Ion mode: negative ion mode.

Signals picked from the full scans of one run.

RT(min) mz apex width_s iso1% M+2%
18.70 218.864 1.7e1 6 - -
18.70 206.972 1.6e1 7 - -
18.70 174.881 1.2e1 2 - -
18.70 467.774 7.1e0 2 - -
18.71 307.857 1.3e1 3 - -
18.71 103.920 1.2e1 15 - -
18.71 395.828 3.0e0 5 - -
18.72 117.933 5.1e0 5 - -
18.72 146.871 3.0e0 5 - -
18.73 118.991 1.2e1 7 - -
18.73 188.938 2.0e0 4 - -
18.74 178.976 9.8e0 2 - -
18.74 101.944 7.1e0 4 - -
18.74 642.634 3.0e0 6 - -
18.75 352.857 1.4e1 2 - -
18.75 159.895 1.3e1 3 - -
18.76 145.931 1.8e1 3 - -
18.76 162.986 1.4e1 18 - -
18.76 540.697 2.0e0 9 - -
18.76 102.951 3.8e1 6 - -
18.76 162.897 1.3e1 4 - -
18.77 190.930 3.4e1 12 - -
18.77 105.937 6.1e0 4 - -
18.78 342.808 5.1e0 6 - -
18.78 215.872 4.1e0 5 - -
18.79 183.013 1.5e1 13 - -
18.80 152.904 1.7e1 6 - -
18.80 379.793 8.1e0 4 - -
18.80 496.733 6.1e0 4 - -
18.81 146.941 2.9e1 10 - -
18.81 206.976 1.9e1 4 - -
18.81 134.989 1.3e1 10 - -
18.81 716.636 5.1e0 3 - -
18.82 145.938 1.0e1 4 - -
18.83 173.872 2.3e1 7 - -
18.83 178.975 1.3e1 5 - -
18.83 160.891 1.0e1 8 - -
18.83 157.932 3.0e0 6 - -
18.83 346.796 2.7e0 3 - -
18.85 158.892 8.1e0 4 - -
18.85 172.874 6.6e0 6 - -
18.86 156.899 9.1e0 5 - -
18.86 129.878 4.1e0 6 - -
18.87 174.875 1.1e1 4 - -
18.87 629.685 2.0e0 6 - -
18.87 103.918 1.2e1 5 - -
18.87 115.921 4.1e0 5 - -
18.88 164.891 6.7e0 7 - -
18.88 386.787 2.0e0 4 - -
18.89 146.937 2.5e1 15 - -
18.89 134.985 1.0e1 5 - -
18.89 294.836 3.0e0 5 - -
18.91 599.646 2.0e0 6 - -
18.92 145.931 1.2e1 7 - -
18.93 134.871 8.1e0 3 - -
18.93 100.935 5.0e0 3 - -
18.94 146.941 1.9e1 9 - -
18.94 116.930 1.5e1 6 - -
18.94 183.016 1.5e1 4 - -
18.94 144.896 4.1e0 7 - -
18.95 190.925 2.2e1 6 - -
18.95 144.943 3.0e0 3 - -
18.96 231.865 2.0e0 2 - -
18.97 178.976 1.2e1 2 - -
18.97 194.913 4.2e0 3 - -
18.97 112.981 2.0e0 7 - -
18.98 115.918 7.1e0 6 - -
18.98 134.861 5.1e0 3 - -
18.98 101.942 6.1e0 3 - -
18.98 210.947 6.1e0 5 - -
18.98 132.867 4.1e0 3 - -
19.01 206.973 1.9e1 9 - -
19.01 183.012 1.5e1 6 - -
19.01 134.990 1.1e1 11 - -
19.02 428.757 2.0e0 5 - -
19.03 128.922 5.1e0 6 - -
19.04 156.898 6.1e0 5 - -
19.04 103.922 1.4e1 3 - -
19.04 229.013 5.1e0 3 - -
19.04 144.919 3.0e0 5 - -
19.05 173.869 2.3e1 12 - -
19.05 194.912 4.1e0 3 - -
19.05 687.642 2.4e0 5 - -
19.06 217.857 1.6e1 8 - -
19.06 145.935 1.3e1 9 - -
19.06 174.880 1.3e1 6 - -
19.06 424.792 5.1e0 3 - -
19.06 579.674 2.0e0 5 - -
19.07 262.861 1.6e1 7 - -
19.08 162.983 1.4e1 9 - -
19.08 453.783 7.1e0 4 - -
19.08 210.951 5.1e0 3 - -
19.08 654.632 2.0e0 4 - -
19.09 469.774 9.3e0 6 - -
19.09 101.940 4.1e0 6 - -
19.09 450.705 2.0e0 3 - -
19.09 150.917 5.1e0 3 - -
19.09 147.931 2.0e0 4 - -
19.09 396.801 2.0e0 5 - -
19.11 307.857 1.0e1 4 - -
19.11 178.848 3.0e0 5 - -
19.12 162.892 8.1e0 4 - -
19.12 100.937 5.6e0 4 - -
19.12 235.924 5.1e0 4 - -
19.12 445.739 3.0e0 4 - -
19.12 492.744 3.0e0 6 - -
19.12 233.915 3.0e0 4 - -
19.12 377.745 2.0e0 4 - -
19.13 188.922 3.0e0 5 - -
19.15 146.939 3.0e1 11 - -
19.15 173.868 2.1e1 4 - -
19.15 162.934 4.1e0 4 - -
19.15 132.904 2.0e0 4 - -
19.16 144.882 5.1e0 4 - -
19.16 178.923 4.1e0 3 - -
19.16 122.893 2.0e0 4 - -
19.17 650.659 2.0e0 5 - -
19.18 207.930 5.1e0 6 - -
19.18 164.893 5.1e0 3 - -
19.18 144.962 3.0e0 5 - -
19.19 101.946 3.0e0 4 - -
19.20 116.927 1.4e1 14 - -
19.20 152.889 8.1e0 2 - -
19.20 132.876 7.1e0 6 - -
19.20 132.904 2.0e0 4 - -
19.20 159.894 1.1e1 3 - -
19.20 307.852 9.0e0 4 - -
19.21 190.932 2.6e1 4 - -
19.21 115.922 4.1e0 4 - -
19.21 584.703 2.0e0 5 - -
19.22 103.919 1.5e1 6 - -
19.22 217.867 1.2e1 4 - -
19.22 105.937 7.1e0 5 - -
19.22 138.010 3.0e0 5 - -
19.23 620.011 3.0e0 4 - -
19.25 173.872 1.9e1 6 - -
19.25 308.851 2.0e0 4 - -
19.26 162.894 1.4e1 8 - -
19.26 134.988 1.1e1 5 - -
19.26 129.936 3.0e0 4 - -
19.26 174.878 1.5e1 5 - -
19.26 234.913 5.1e0 4 - -
19.26 182.897 3.0e0 3 - -
19.27 178.978 1.4e1 6 - -
19.27 457.745 3.0e0 4 - -
19.27 132.865 3.0e0 5 - -
19.28 118.991 1.0e1 7 - -
19.29 157.938 4.1e0 3 - -
19.30 183.014 1.4e1 7 - -
19.31 180.974 4.1e0 3 - -
19.32 146.935 1.3e1 4 - -
19.32 103.923 1.1e1 7 - -
19.33 146.941 2.0e1 9 - -
19.34 467.767 3.0e0 12 - -
19.35 352.858 7.1e0 6 - -
19.35 150.922 6.1e0 4 - -
19.35 128.929 5.1e0 5 - -
19.36 173.874 1.3e1 4 - -
19.36 100.946 4.1e0 5 - -
19.37 116.927 1.9e1 7 - -
19.37 140.896 4.1e0 8 - -
19.37 148.900 4.1e0 6 - -
19.37 217.861 1.1e1 7 - -
19.39 174.878 9.1e0 6 - -
19.39 166.917 2.7e0 4 - -
19.40 134.993 8.1e0 4 - -
19.42 100.931 7.8e0 6 - -
19.46 180.905 6.1e0 6 - -
